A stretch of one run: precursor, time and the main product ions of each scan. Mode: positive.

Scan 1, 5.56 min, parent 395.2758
above 33% of base peak	85.029, 89.060, 120.013, 136.925, 144.103, 152.025, 161.138, 181.103, 184.077, 184.985, 202.019, 203.061, 239.234, 255.832, 271.972, 292.021, 293.069, 301.965, 327.681, 339.258, 353.210, 364.014, 367.050, 369.108, 371.101, 380.323, 385.959, 393.302

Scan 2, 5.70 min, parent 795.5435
below 8%	104.101, 184.075, 246.866, 250.899, 393.906, 413.112, 414.681, 429.156, 446.325, 468.019, 524.090, 524.506, 538.516, 540.546, 563.383, 564.899, 596.984, 609.228, 611.134, 632.768, 644.962, 678.646, 729.098, 730.615, 763.222, 769.987, 791.490
above 33% of base peak	795.544

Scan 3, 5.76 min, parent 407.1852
below 8%	163.151, 165.935, 206.906, 239.118, 240.007, 248.839, 276.026, 280.295, 309.046, 311.195, 321.207, 323.361, 337.205, 339.217, 354.995, 355.205, 368.211, 389.156, 401.888
8-33%	204.943, 264.099, 295.753, 331.234, 339.041
above 33% of base peak	407.185

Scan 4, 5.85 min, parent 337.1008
above 33% of base peak	105.082, 133.066, 159.119, 160.107, 161.099, 198.031, 221.154, 223.067, 228.063, 249.108, 269.004, 271.242, 272.938, 293.210, 295.108, 320.169, 328.181, 331.228, 331.887

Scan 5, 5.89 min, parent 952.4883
below 8%	354.075, 355.239, 397.288, 439.389, 476.277, 477.834, 543.329, 559.246, 572.287, 699.241, 899.950
8-33%	122.061, 170.085, 325.030, 342.306, 482.321, 542.315, 560.282, 562.334, 590.335, 786.903, 788.394, 934.480, 950.534
above 33% of base peak	341.308, 560.334, 561.329, 952.487

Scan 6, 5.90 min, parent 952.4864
below 8%	109.029, 141.077, 187.987, 237.076, 253.013, 350.144, 370.995, 514.123, 538.707, 542.319, 543.025, 590.364, 608.355, 807.434, 894.510
8-33%	134.058, 140.070, 188.093, 294.082, 342.312, 561.342, 574.360, 731.419, 806.428, 934.469
above 33% of base peak	341.308, 560.334, 952.490

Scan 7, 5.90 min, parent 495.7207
below 8%	122.059, 185.993, 244.129, 263.983, 310.121, 311.249, 313.272, 323.342, 327.034, 328.039, 369.661, 383.190, 383.672, 413.664, 419.018, 426.114, 432.988, 437.199, 450.007, 487.692
8-33%	104.115, 127.040, 177.014, 264.072, 446.829, 477.229, 486.724
above 33% of base peak	184.075

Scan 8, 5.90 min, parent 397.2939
8-33%	86.032, 111.056, 134.037, 148.100, 149.132, 154.946, 160.989, 213.112, 248.928, 265.003, 298.983, 305.330, 317.037, 321.967, 334.161, 339.214, 339.262, 348.016, 354.892, 359.012, 363.180, 368.021, 372.306, 379.269, 393.264, 395.185
above 33% of base peak	85.030, 397.295

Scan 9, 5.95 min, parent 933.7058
below 8%	319.197, 320.199, 339.210, 343.224, 357.222, 359.212, 373.228, 374.231, 378.233, 637.462, 638.465
8-33%	338.210, 356.221
above 33% of base peak	337.207, 355.217, 635.456, 636.460

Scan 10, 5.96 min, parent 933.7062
below 8%	243.088, 261.101, 319.194, 338.213, 339.208, 341.198, 343.225, 355.140, 355.164, 357.221, 359.209, 373.230, 374.227, 635.037, 635.245, 635.318, 636.330, 636.390, 637.378, 638.467, 639.462, 784.024
8-33%	356.221, 637.469
above 33% of base peak	337.207, 355.218, 635.458, 636.460

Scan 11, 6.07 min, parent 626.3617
below 8%	119.019, 126.029, 172.970, 211.016, 317.071, 371.009, 481.266, 503.699, 575.147
8-33%	144.000, 154.091, 189.011, 212.922, 274.912, 289.947, 308.090, 313.289, 334.019, 336.074, 339.293, 561.040, 572.338, 574.340, 590.350, 622.032, 623.322
above 33% of base peak	623.029, 624.041

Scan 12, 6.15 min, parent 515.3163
below 8%	105.112, 109.100, 140.069, 198.972, 210.974, 228.984, 240.103, 260.921, 275.167, 278.939, 314.321, 322.963, 415.218, 461.261, 467.214, 470.943, 478.330, 485.774, 486.297, 513.814
8-33%	86.099, 146.983, 184.075, 313.276, 460.247
above 33% of base peak	104.108, 459.250, 515.318

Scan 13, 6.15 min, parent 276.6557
above 33% of base peak	104.107, 105.035, 109.101, 149.028, 165.053, 167.042, 184.075, 195.025, 195.950, 208.973, 213.995, 214.966, 221.228, 237.028, 240.100, 243.182, 254.161, 258.047, 266.282, 273.010

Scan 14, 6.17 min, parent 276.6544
8-33%	124.979, 136.932, 138.086, 149.014, 149.028, 149.092, 154.951, 162.951, 172.951, 181.022, 219.139, 237.104, 240.103, 274.278
above 33% of base peak	104.110, 131.011, 167.047, 184.072, 198.974, 216.978, 231.939, 240.026, 268.154

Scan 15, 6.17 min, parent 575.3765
below 8%	99.085, 101.065, 175.022, 211.135, 227.196, 254.962, 273.060, 277.122, 288.948, 313.227, 375.202, 393.242, 415.771, 459.238, 460.255, 465.209, 472.874, 496.334, 502.316, 519.298, 537.291, 572.290, 573.360
8-33%	104.110, 314.275, 518.319
above 33% of base peak	313.275, 575.376

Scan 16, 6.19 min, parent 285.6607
8-33%	109.091, 113.058, 118.925, 122.108, 135.119, 136.934, 138.142, 139.964, 145.035, 147.165, 148.013, 160.193, 178.049, 210.966, 240.031, 240.240, 244.030, 246.142, 266.222, 267.891, 272.315, 275.152, 276.892, 277.154
above 33% of base peak	104.110, 154.944, 172.954, 184.076

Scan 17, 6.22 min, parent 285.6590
8-33%	104.109
above 33% of base peak	81.070, 83.091, 113.004, 162.948, 163.021, 163.148, 184.070, 193.936, 206.074, 210.977, 211.202, 222.901, 225.993, 226.107, 241.004, 258.928, 268.266, 275.155, 277.155

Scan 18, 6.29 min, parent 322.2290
below 8%	85.103, 93.020, 113.033, 113.961, 121.038, 131.004, 141.108, 149.013, 167.024, 177.167, 187.067, 211.205, 212.196, 218.133, 227.233, 238.137, 267.165, 279.222, 285.174, 285.248, 299.769, 307.275, 320.294
8-33%	223.051, 303.188
above 33% of base peak	112.030, 217.130, 322.230

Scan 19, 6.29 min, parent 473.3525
below 8%	94.016, 109.103, 112.119, 121.034, 131.004, 219.129, 231.043, 245.905, 267.168, 285.170, 285.244, 321.162, 322.145, 322.319, 323.225, 324.241, 326.221, 342.745, 343.250, 359.207, 377.221, 455.552
8-33%	112.030, 217.129, 223.051, 303.188, 322.729
above 33% of base peak	322.229

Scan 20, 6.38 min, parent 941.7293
below 8%	321.211, 341.224, 346.244, 359.237, 361.229, 376.247, 640.373, 641.377, 643.477, 645.505
8-33%	340.224, 345.239, 358.236, 375.244, 641.472, 642.475
above 33% of base peak	339.223, 357.233, 639.486, 640.488

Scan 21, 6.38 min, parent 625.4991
below 8%	217.129, 223.050, 285.176, 303.184, 321.243, 323.730, 327.238, 331.237, 339.224, 341.256, 359.210, 472.363, 472.854, 473.851, 474.350, 540.007, 558.012, 621.957, 623.034, 623.506
8-33%	322.229, 322.730, 324.260, 326.242, 473.356, 622.030
above 33% of base peak	323.257, 325.236

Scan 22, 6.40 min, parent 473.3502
below 8%	112.028, 167.087, 195.176, 285.174, 285.252, 286.188, 286.250, 301.213, 321.228, 323.010, 323.233, 340.223, 342.746, 342.774, 343.243, 345.241, 357.239, 359.210, 360.173, 417.207
8-33%	131.003, 217.129, 223.052, 303.189, 322.733, 339.225
above 33% of base peak	322.228, 473.346

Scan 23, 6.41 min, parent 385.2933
below 8%	95.086, 129.099, 149.016, 162.117, 173.134, 179.121, 239.222, 243.124, 275.199, 282.846, 313.322, 317.166, 322.311, 325.186, 325.238, 335.817, 337.325, 340.240, 345.234, 346.168, 357.232, 371.136, 375.242, 376.248
8-33%	82.944, 303.183, 339.220
above 33% of base peak	385.295

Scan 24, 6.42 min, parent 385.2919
below 8%	79.062, 157.058, 202.036, 211.815, 216.118, 217.199, 219.184, 239.100, 244.034, 252.164, 276.181, 277.231, 303.176, 304.051, 311.171, 322.314, 323.257, 324.263, 325.238, 326.199, 340.226, 341.222, 363.247, 367.339, 368.208, 375.237
8-33%	339.224
above 33% of base peak	385.294

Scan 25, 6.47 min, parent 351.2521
below 8%	163.045, 167.038, 248.953, 262.958, 265.280, 289.163, 295.093, 331.299, 349.188, 349.232
8-33%	86.097, 120.118, 261.229, 269.142, 305.908
above 33% of base peak	351.253

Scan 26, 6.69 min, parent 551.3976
below 8%	104.108, 109.103, 112.029, 121.103, 131.003, 133.115, 149.015, 167.027, 184.074, 206.126, 207.129, 209.118, 223.043, 264.247, 319.200, 338.211, 355.216, 369.338, 376.757, 548.294, 548.364, 549.373
8-33%	197.122, 243.145, 337.206, 375.263
above 33% of base peak	374.260, 374.760

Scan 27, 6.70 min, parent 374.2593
below 8%	81.070, 109.104, 111.084, 112.994, 145.123, 155.153, 223.025, 265.243, 307.137, 319.160, 319.189, 320.207, 331.154, 348.006, 357.212, 367.732
8-33%	95.087, 121.036, 131.004, 149.012, 206.124, 223.050, 243.144, 263.242, 337.208, 338.210, 355.215
above 33% of base peak	374.260

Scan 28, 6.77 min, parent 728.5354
below 8%	131.003, 149.014, 197.122, 206.127, 243.144, 319.199, 338.210, 374.196, 375.261, 375.760, 376.259, 379.273, 393.231, 552.398, 552.903, 553.398
8-33%	337.208, 374.761, 378.271, 551.399, 551.898
above 33% of base peak	374.260, 377.267

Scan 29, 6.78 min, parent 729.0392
below 8%	176.926, 184.075, 292.012, 319.201, 337.207, 338.215, 374.094, 374.309, 374.420, 374.836, 375.260, 377.201, 377.322, 503.260, 544.346, 548.291, 548.900, 551.400, 552.921, 553.389, 560.351, 570.371, 575.909
8-33%	374.261, 374.761, 378.272, 551.902
above 33% of base peak	377.266

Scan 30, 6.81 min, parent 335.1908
8-33%	149.017, 158.983, 169.029, 170.086, 172.017, 181.026, 186.878, 188.996, 203.017, 213.021, 215.089, 228.049, 229.040, 243.050, 244.055, 255.072, 259.042, 263.201, 285.133, 293.102, 329.118, 331.132, 335.194
above 33% of base peak	152.985, 193.050, 197.120, 317.168, 333.152

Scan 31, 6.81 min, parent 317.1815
8-33%	81.071, 109.100, 123.118, 128.985, 132.012, 137.952, 143.005, 163.043, 168.102, 208.999, 209.045, 215.038, 221.088, 239.235, 244.983, 247.125, 261.228, 271.122, 284.101, 291.853, 299.245, 309.134, 315.176
above 33% of base peak	149.061, 317.184

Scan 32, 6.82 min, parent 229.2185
8-33%	81.059, 97.102, 101.059, 111.120, 115.078, 139.147, 145.113, 149.096, 160.141
above 33% of base peak	81.073, 83.087, 85.067, 85.104, 89.060, 97.091, 103.078, 111.136, 117.093, 125.096, 163.925, 191.171

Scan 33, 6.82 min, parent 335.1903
above 33% of base peak	97.101, 107.082, 109.103, 121.102, 123.126, 140.076, 141.005, 143.004, 156.988, 165.025, 177.876, 187.010, 203.024, 222.041, 223.043, 232.083, 235.209, 240.191, 270.002, 273.184, 276.263, 277.195, 295.135, 302.904, 326.879, 330.104, 333.148

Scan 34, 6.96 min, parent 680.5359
below 8%	112.030, 223.051, 231.146, 331.218, 350.762, 351.264, 515.900, 516.402
8-33%	350.260, 354.271, 515.399
above 33% of base peak	353.268

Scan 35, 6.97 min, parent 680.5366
below 8%	112.029, 223.053, 231.146, 331.215, 350.761, 351.264, 387.241, 515.901, 516.401
8-33%	350.260, 354.271, 515.398
above 33% of base peak	353.268

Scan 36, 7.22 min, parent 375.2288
8-33%	111.122, 113.103, 121.106, 123.124, 134.991, 149.009, 191.005, 223.124, 231.119, 244.154, 247.244, 265.263, 288.700, 325.196, 334.177, 339.226, 340.229, 340.297, 346.261, 353.171, 354.238, 357.238, 358.305
above 33% of base peak	112.030, 121.066, 266.259, 321.211, 375.227

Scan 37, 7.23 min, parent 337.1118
below 8%	97.099, 153.028, 155.012, 185.024, 191.004, 201.162, 229.020, 270.130, 272.129, 277.215, 280.072, 320.203, 335.367
above 33% of base peak	337.107

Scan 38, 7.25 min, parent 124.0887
8-33%	107.061
above 33% of base peak	124.089

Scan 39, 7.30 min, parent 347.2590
below 8%	110.104, 120.088, 141.164, 172.000, 254.249, 277.107, 281.836, 283.243, 291.120, 292.096, 301.925, 327.259, 327.287, 328.294, 344.214, 345.087
8-33%	85.100, 95.088, 279.048, 309.227, 343.208, 345.296
above 33% of base peak	347.257

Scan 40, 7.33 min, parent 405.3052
below 8%	86.099, 224.025, 275.986, 285.906, 292.137, 332.306, 337.102, 345.237, 356.245, 365.181, 375.337, 403.198, 403.286
8-33%	184.077, 256.874
above 33% of base peak	405.299

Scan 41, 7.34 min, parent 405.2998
below 8%	83.084, 109.101, 205.043, 251.051, 260.240, 311.348, 341.233, 342.784, 343.918, 345.216, 356.800, 359.154, 363.251, 386.291, 395.231, 402.148
8-33%	86.095, 337.057, 337.206, 403.340
above 33% of base peak	405.298

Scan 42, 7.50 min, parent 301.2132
below 8%	83.084, 84.087, 86.104, 89.063, 95.086, 98.105, 99.123, 107.090, 109.104, 111.120, 122.061, 132.108, 150.140, 159.141, 178.168, 185.132, 185.893, 220.197, 241.240, 257.250, 257.802, 278.270, 283.250, 299.156
8-33%	240.245, 258.251, 276.269
above 33% of base peak	301.212

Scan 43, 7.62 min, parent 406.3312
below 8%	90.974, 152.045, 180.102, 184.073, 264.265, 271.120, 322.900, 335.215, 340.231, 357.226, 382.090, 396.833, 404.058
8-33%	339.215, 360.324, 361.328
above 33% of base peak	406.329

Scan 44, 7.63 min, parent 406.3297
below 8%	98.985, 125.001, 127.018, 129.089, 166.066, 184.132, 188.952, 243.073, 265.268, 287.100, 346.176, 387.239, 391.279, 402.399, 404.265, 404.354
8-33%	184.075, 339.223, 360.324
above 33% of base peak	406.331

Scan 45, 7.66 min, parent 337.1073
below 8%	124.992, 131.003, 159.000, 165.024, 180.178, 185.014, 231.054, 231.874, 242.104, 255.092, 268.206, 272.882, 298.114, 303.306, 320.963, 335.143, 335.172, 335.231
above 33% of base peak	337.107

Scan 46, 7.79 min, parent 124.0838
above 33% of base peak	74.938, 83.061, 115.969

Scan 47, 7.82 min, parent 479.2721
below 8%	80.948, 107.969, 137.061, 139.030, 176.089, 184.896, 191.037, 259.934, 267.089, 281.100, 305.242, 308.307, 309.121, 311.217, 313.983, 314.993, 337.109, 339.336, 341.301, 342.306, 401.407, 409.288, 439.280
8-33%	476.414, 477.430
above 33% of base peak	479.270

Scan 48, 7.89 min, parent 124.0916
above 33% of base peak	83.059

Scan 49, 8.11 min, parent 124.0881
below 8%	78.855
above 33% of base peak	124.088

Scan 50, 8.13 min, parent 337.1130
below 8%	109.099, 171.221, 184.890, 256.261, 268.995, 295.227, 302.798, 316.316, 335.007, 335.138
8-33%	156.138, 171.020, 184.075, 218.879, 222.975, 245.146, 299.318, 308.899
above 33% of base peak	298.312

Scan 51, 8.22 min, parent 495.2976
below 8%	80.949, 97.104, 155.043, 159.106, 184.076, 184.890, 226.950, 229.064, 242.856, 246.844, 252.877, 275.815, 299.248, 313.267, 313.299, 318.171, 323.305, 333.317, 339.298, 355.846, 360.984, 437.850, 438.724, 438.770, 464.419
above 33% of base peak	495.303

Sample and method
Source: Homo sapiens
Instrument: impact
Clinical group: healthy
Time: day 6
Method: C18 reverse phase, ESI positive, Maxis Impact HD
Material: feces
Extract: ethanol-water (9:1)
Project: Malawi Legume Study
